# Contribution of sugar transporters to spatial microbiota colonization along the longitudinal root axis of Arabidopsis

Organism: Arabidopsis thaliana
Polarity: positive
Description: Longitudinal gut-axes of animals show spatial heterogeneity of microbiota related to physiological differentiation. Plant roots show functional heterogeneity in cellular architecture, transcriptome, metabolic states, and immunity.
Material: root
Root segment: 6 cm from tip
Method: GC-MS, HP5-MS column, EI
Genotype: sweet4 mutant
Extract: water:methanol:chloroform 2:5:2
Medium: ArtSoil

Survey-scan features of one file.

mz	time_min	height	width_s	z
73.1	12.18	1.0e5	2	1
128.1	12.18	6.6e4	2	-
156.1	12.18	4.9e4	2	1
230.1	12.18	3.5e4	2	1
348.1	12.18	2.5e4	2	1
218.1	12.28	6.4e4	2	1
192.1	12.28	4.3e4	2	1
188.1	12.33	2.1e4	2	1
355.1	12.50	2.8e4	2	1
73.1	12.67	1.8e5	2	-
231.1	12.67	1.6e5	2	1
116.1	12.67	1.5e5	2	-
132.1	12.67	8.3e4	2	-
188.1	12.67	7.6e4	2	1
141.1	12.67	6.9e4	2	1
218.1	12.67	3.5e4	2	1
131.0	12.67	3.4e4	2	-
117.1	12.67	3.0e4	2	-
100.0	12.67	2.9e4	2	-
202.0	12.67	2.9e4	2	-
74.1	12.67	2.5e4	2	-
258.1	12.67	2.5e4	2	1
133.0	12.67	2.3e4	2	-
159.1	12.67	2.1e4	2	1
103.0	12.82	1.9e4	2	1
217.1	12.82	1.9e4	3	1
173.1	12.86	5.2e4	2	1
156.1	12.86	3.3e4	2	-
155.1	12.86	2.8e4	2	-
268.1	12.90	3.4e4	2	1
199.1	12.90	7.7e4	1	1
128.1	12.90	1.9e4	2	-
277.2	12.92	2.9e4	2	1
84.1	12.97	2.9e4	2	-
156.1	12.97	2.2e4	2	1
100.1	13.02	1.5e5	2	1
113.1	13.02	4.2e4	2	-
114.1	13.02	3.4e4	2	1
204.1	13.04	1.6e5	1	1
217.1	13.04	1.5e5	1	1
73.1	13.04	1.4e5	2	1
333.2	13.04	3.9e4	1	1
191.1	13.04	2.9e4	2	1
129.0	13.04	2.6e4	2	-
189.0	13.04	2.3e4	1	1
260.1	13.05	3.2e4	2	1
217.1	13.26	2.4e5	2	1
73.1	13.26	2.1e5	2	1
205.1	13.26	1.3e5	2	1
319.2	13.26	1.2e5	2	1
103.1	13.26	8.4e4	2	1
227.1	13.26	7.5e4	1	1
307.1	13.26	7.3e4	2	1
203.1	13.26	6.6e4	2	-
129.0	13.26	6.2e4	2	-
204.1	13.26	5.1e4	2	-
189.0	13.26	4.8e4	2	-
156.1	13.26	3.7e4	2	-
117.0	13.26	3.6e4	2	-
317.2	13.26	3.5e4	2	1
133.0	13.26	2.6e4	2	-
191.1	13.26	2.3e4	2	1
277.1	13.26	2.1e4	2	1
131.0	13.26	2.1e4	3	-
243.1	13.26	1.9e4	2	1
127.0	13.26	1.9e4	4	-
130.0	13.26	1.8e4	3	-
332.1	13.26	1.8e4	2	1
155.0	13.27	9.0e4	2	-
186.1	13.27	8.9e4	2	1
128.0	13.27	5.6e4	2	-
171.0	13.27	3.3e4	2	1
146.1	13.27	2.8e4	2	-
101.0	13.27	2.3e4	2	-
117.0	13.43	2.0e4	2	1
292.1	13.52	3.4e4	2	1
217.1	13.52	5.8e4	2	-
333.1	13.52	3.6e4	2	1
103.0	13.52	2.5e4	3	1
205.1	13.52	4.9e4	2	1
299.1	13.53	4.4e4	2	1
357.1	13.53	4.0e4	2	1
116.0	13.56	2.1e4	2	-
156.1	13.56	7.4e5	2	1
73.1	13.56	3.2e5	2	1
155.1	13.56	3.1e5	2	-
245.1	13.56	2.4e5	2	1
75.0	13.56	9.6e4	3	1
203.1	13.56	9.6e4	2	-
347.2	13.56	6.4e4	2	1
131.0	13.56	5.8e4	2	-
128.1	13.56	5.5e4	2	-
229.1	13.56	3.9e4	2	-
145.1	13.56	3.6e4	2	-
149.0	13.56	3.1e4	5	1
126.0	13.56	3.1e4	2	-
227.1	13.56	3.0e4	2	-
114.1	13.56	2.8e4	2	-
100.0	13.56	2.7e4	2	-
204.1	13.56	2.6e4	2	-
139.1	13.56	2.6e4	2	-
230.1	13.56	2.5e4	2	-
301.1	13.56	2.2e4	2	1
362.2	13.56	2.2e4	2	1
130.1	13.56	2.2e4	2	-
129.0	13.56	2.1e4	3	-
273.1	13.56	2.0e4	2	1
142.0	13.56	2.0e4	2	-
115.0	13.56	1.9e4	2	-
133.0	13.56	3.1e4	2	-
257.1	13.56	2.1e4	2	-
218.1	13.57	9.7e4	2	-
232.1	13.57	4.1e4	2	1
217.1	13.58	3.6e5	1	-
219.1	13.58	4.0e4	2	1
450.2	13.58	3.3e4	2	1
305.1	13.58	2.2e4	2	1
191.1	13.58	2.2e4	2	1
292.1	13.75	2.6e4	2	1
429.1	13.89	1.8e4	2	1
204.1	13.97	6.1e4	2	1
191.1	13.97	2.9e4	2	1
273.1	14.01	1.6e5	2	1
73.1	14.01	9.0e4	3	1
363.1	14.01	3.3e4	2	1
211.0	14.01	2.0e4	2	1
375.1	14.01	3.6e4	2	1
347.1	14.01	3.6e4	2	1
117.0	14.09	1.9e4	4	-
73.1	14.29	7.3e4	4	-
173.0	14.29	4.4e4	2	1
157.0	14.29	3.3e4	2	1
316.1	14.29	2.9e4	2	1
245.1	14.32	4.8e4	3	1
245.1	14.39	3.3e4	2	1
103.0	14.53	2.5e4	2	1
307.1	14.53	2.4e4	2	1
292.1	14.58	2.8e4	2	1
205.1	14.59	5.6e4	2	1
275.1	14.59	3.6e4	2	1
219.1	14.59	2.7e4	2	-
247.1	14.59	2.6e4	2	1
305.1	14.59	2.1e4	2	-
217.1	14.59	7.1e4	2	1
103.1	14.59	3.1e4	3	1
131.0	14.59	2.7e4	2	-
133.0	14.59	2.3e4	2	-
157.0	14.59	2.2e4	2	-
204.1	14.59	1.8e4	2	-
331.1	14.60	4.5e5	2	1
73.1	14.60	3.5e5	2	1
188.1	14.60	1.6e5	2	-
187.1	14.60	1.2e5	2	-
243.1	14.60	9.7e4	2	1
189.1	14.60	8.8e4	2	-
100.0	14.60	7.7e4	2	-
201.1	14.60	6.1e4	2	-
261.1	14.60	6.0e4	2	1
357.1	14.60	4.3e4	1	1
171.1	14.60	4.3e4	2	-
146.1	14.60	4.2e4	2	-
173.1	14.60	3.5e4	2	-
245.1	14.60	3.0e4	2	-
130.0	14.60	2.5e4	2	-
190.1	14.60	2.4e4	2	-
174.0	14.60	2.2e4	2	-
172.1	14.60	2.2e4	2	-
317.1	14.60	2.1e4	2	-
72.1	14.60	1.9e4	2	-
446.2	14.60	1.3e5	1	1
431.2	14.60	1.3e5	1	1
316.1	14.60	5.1e4	2	-
356.2	14.60	3.2e4	2	-
330.1	14.60	3.0e4	2	-
258.1	14.60	2.5e4	2	-
307.1	14.61	2.1e4	3	1
518.3	14.64	3.4e4	2	1
428.2	14.64	2.1e4	2	1
191.1	14.68	1.2e5	2	1
204.1	14.69	4.0e5	3	-
295.1	14.70	2.0e4	2	1
205.1	14.75	2.1e6	2	1
73.1	14.75	1.4e6	2	1
147.1	14.75	1.2e6	2	1
160.1	14.75	1.0e6	2	1
217.1	14.75	8.5e5	2	1
103.0	14.75	3.4e5	2	1
157.1	14.75	3.2e5	2	1
229.1	14.75	2.8e5	2	1
129.1	14.75	2.7e5	2	-
117.0	14.75	2.3e5	2	1
189.1	14.75	2.1e5	2	-
133.0	14.75	1.8e5	2	1
191.1	14.75	1.1e5	2	1
231.1	14.75	1.1e5	2	-
89.0	14.75	7.4e4	2	1
131.0	14.75	6.9e4	2	-
233.1	14.75	6.2e4	2	-
216.1	14.75	6.0e4	2	-
130.1	14.75	6.0e4	2	-
190.1	14.75	5.1e4	2	-
163.0	14.75	5.0e4	2	1
201.1	14.75	4.9e4	3	-
221.1	14.75	4.8e4	2	1
234.1	14.75	4.1e4	2	-
306.1	14.75	4.1e4	2	-
143.0	14.75	3.9e4	2	1
232.1	14.75	3.7e4	2	-
300.1	14.75	3.6e4	2	1
244.1	14.75	3.5e4	2	-
100.0	14.75	3.5e4	2	-
374.2	14.75	3.4e4	2	1
177.1	14.75	3.3e4	2	1
101.0	14.75	3.1e4	2	-
246.1	14.75	3.1e4	2	-
203.1	14.75	2.8e4	2	-
275.1	14.75	2.5e4	2	-
173.1	14.75	2.4e4	2	-
175.0	14.75	2.4e4	2	1
114.0	14.75	2.3e4	2	-
102.1	14.75	2.1e4	2	-
186.1	14.75	2.1e4	2	-
145.0	14.75	2.1e4	2	-
243.1	14.75	2.0e4	2	-
172.1	14.75	2.0e4	2	-
276.1	14.75	2.0e4	2	-
319.2	14.75	3.1e6	2	1
307.1	14.75	1.3e5	2	1
291.1	14.75	1.2e5	2	1
305.1	14.75	1.0e5	2	-
364.2	14.75	1.0e5	2	-
277.1	14.75	9.8e4	2	-
274.1	14.75	7.6e4	2	-
262.1	14.75	7.4e4	2	1
365.2	14.75	5.0e4	2	1
278.1	14.75	3.4e4	2	-
376.2	14.75	3.0e4	2	1
269.1	14.75	3.0e4	2	-
210.1	14.75	2.5e4	2	1
343.1	14.75	2.3e4	2	-
466.2	14.75	1.9e4	2	1
174.1	14.80	5.5e4	2	-
317.2	14.80	3.8e4	2	1
156.1	14.80	3.4e4	2	-
154.1	14.82	4.4e4	2	-
205.1	14.91	3.9e5	2	1
73.1	14.91	3.5e5	2	1
147.1	14.91	3.3e5	3	1
160.1	14.91	1.7e5	2	1
217.1	14.91	1.5e5	2	-
103.0	14.91	1.2e5	2	1
157.0	14.91	6.5e4	2	1
129.0	14.91	6.3e4	2	-
133.0	14.91	5.5e4	2	-
229.1	14.91	5.2e4	2	-
117.0	14.91	5.0e4	2	1
189.1	14.91	4.1e4	2	-
233.1	14.91	2.5e4	2	-
89.0	14.91	2.2e4	2	1
277.1	14.91	2.0e4	2	-
131.0	14.91	2.0e4	3	-
191.1	14.91	2.0e4	2	1
291.1	14.91	2.0e4	2	-
305.1	14.91	1.8e4	2	-
319.2	14.91	5.7e5	2	1
204.1	14.91	4.3e4	2	-
307.1	14.91	2.6e4	2	1
218.1	14.95	1.6e5	2	1
280.1	14.95	2.0e4	2	1
205.1	15.02	6.3e4	2	1
217.1	15.02	4.9e4	2	1
103.1	15.02	2.1e4	2	1
319.2	15.02	9.7e4	2	1
332.1	15.10	2.2e4	2	-
217.1	15.17	2.4e4	2	1
204.1	15.34	5.0e5	2	1
191.1	15.34	2.5e5	2	1
73.1	15.34	1.7e5	2	1
217.1	15.34	1.3e5	2	1
189.1	15.34	3.0e4	2	-
129.0	15.34	2.9e4	2	-
103.0	15.34	2.3e4	2	1
133.0	15.34	1.9e4	2	-
361.2	15.53	2.1e4	2	1
73.1	15.55	1.0e5	3	1
217.1	15.55	6.8e4	2	1
205.1	15.55	5.2e4	2	1
333.1	15.55	3.4e4	2	1
292.1	15.55	9.3e4	2	1
319.1	15.55	6.5e4	2	1
305.1	15.55	4.3e4	2	1
103.0	15.55	2.3e4	3	1
116.1	15.63	2.3e4	2	-
313.3	15.63	5.8e5	2	1
117.0	15.63	4.4e5	2	1
73.1	15.63	2.6e5	2	1
132.0	15.63	2.4e5	2	-
75.0	15.63	1.9e5	2	1
129.0	15.63	1.8e5	2	1
145.1	15.63	1.5e5	2	1
131.0	15.63	7.7e4	2	-
328.3	15.63	5.6e4	2	1
201.1	15.63	5.5e4	2	1
133.0	15.63	4.9e4	2	-
69.1	15.63	3.5e4	2	-
285.2	15.63	3.4e4	2	1
269.2	15.63	3.2e4	2	1
83.1	15.63	2.2e4	2	-
95.1	15.63	2.0e4	2	-
187.1	15.63	1.9e4	2	-
159.1	15.63	1.9e4	2	1
243.1	15.63	1.8e4	2	1
185.1	15.63	1.8e4	2	1
97.1	15.63	1.8e4	2	-
259.1	15.94	7.4e4	2	1
189.1	15.94	3.9e4	2	1
100.0	15.94	2.1e4	3	-
159.0	16.00	5.0e4	2	1
243.1	16.00	4.1e4	2	1
258.1	16.00	1.3e5	2	-
218.1	16.05	6.1e4	2	-
308.2	16.05	2.3e4	2	1
319.1	16.09	2.0e4	5	1
205.1	16.10	3.2e4	5	-
103.0	16.10	2.7e4	5	1
129.0	16.10	1.9e4	4	-
217.1	16.10	1.1e5	5	-
73.1	16.10	1.0e5	8	-
361.2	16.10	7.4e4	2	1
204.1	16.10	4.2e4	2	-
305.1	16.24	1.8e5	2	1
217.1	16.24	1.7e5	2	1
73.1	16.24	1.1e5	2	1
318.1	16.24	9.8e4	2	-
191.1	16.24	8.4e4	2	1
319.1	16.24	4.2e4	2	-
265.1	16.24	4.1e4	2	1
204.1	16.24	3.5e4	2	-
432.2	16.24	2.0e4	2	-
129.0	16.24	1.9e4	2	-
320.1	16.24	1.9e4	2	1
133.0	16.24	1.8e4	2	-
221.1	16.25	2.1e4	3	1
355.1	16.26	2.8e4	2	1
319.1	16.44	3.6e4	2	1
205.1	16.44	2.0e4	2	1
204.1	16.55	1.9e4	2	-
333.1	16.97	3.8e4	2	1
117.0	17.05	5.2e5	2	1
73.1	17.05	2.9e5	2	1
129.0	17.05	2.2e5	2	1
75.0	17.05	2.1e5	2	1
131.0	17.05	8.0e4	2	-
133.1	17.05	7.2e4	2	-
69.1	17.05	4.3e4	2	-
83.1	17.05	3.0e4	2	-
185.1	17.05	2.7e4	2	1
187.1	17.05	2.6e4	2	-
95.1	17.05	2.4e4	2	-
159.1	17.05	2.3e4	2	1
81.1	17.05	2.1e4	2	-
341.3	17.06	7.2e5	2	1
132.0	17.06	3.1e5	2	-
145.1	17.06	2.2e5	2	1
356.3	17.06	9.8e4	1	1
201.1	17.06	7.7e4	2	-
313.2	17.06	4.4e4	1	1
297.3	17.06	4.3e4	2	1
97.1	17.06	2.9e4	2	-
116.1	17.06	2.8e4	2	-
257.2	17.06	2.7e4	2	1
98.1	17.06	2.2e4	2	-
143.0	17.06	2.1e4	2	-
202.1	17.08	7.3e4	2	1
227.0	17.09	5.1e4	2	1
211.0	17.09	3.2e4	2	1
191.1	17.09	2.2e4	2	1
299.1	17.10	6.0e4	2	-
315.1	17.10	3.8e4	2	1
243.1	17.10	3.0e4	3	-
156.1	17.12	4.2e4	2	-
183.1	17.12	3.5e4	2	1
128.1	17.12	3.2e4	2	-
414.2	17.12	2.3e5	1	1
242.1	17.12	7.3e4	2	-
325.1	17.12	3.3e4	1	1
333.1	17.20	4.4e4	2	-
103.0	17.20	2.0e4	2	1
334.1	17.20	1.8e4	2	-
429.1	17.29	2.7e4	2	1
355.1	17.29	2.6e4	2	1
221.1	17.29	1.8e4	2	-
218.1	17.39	3.9e4	2	1
73.1	17.92	4.9e4	2	1
299.1	17.92	4.2e4	2	1
387.1	17.92	3.1e4	2	1
73.1	18.24	5.6e4	3	1
281.0	18.24	3.5e4	2	1
221.1	18.24	3.4e4	2	1
429.1	18.24	3.3e4	2	1
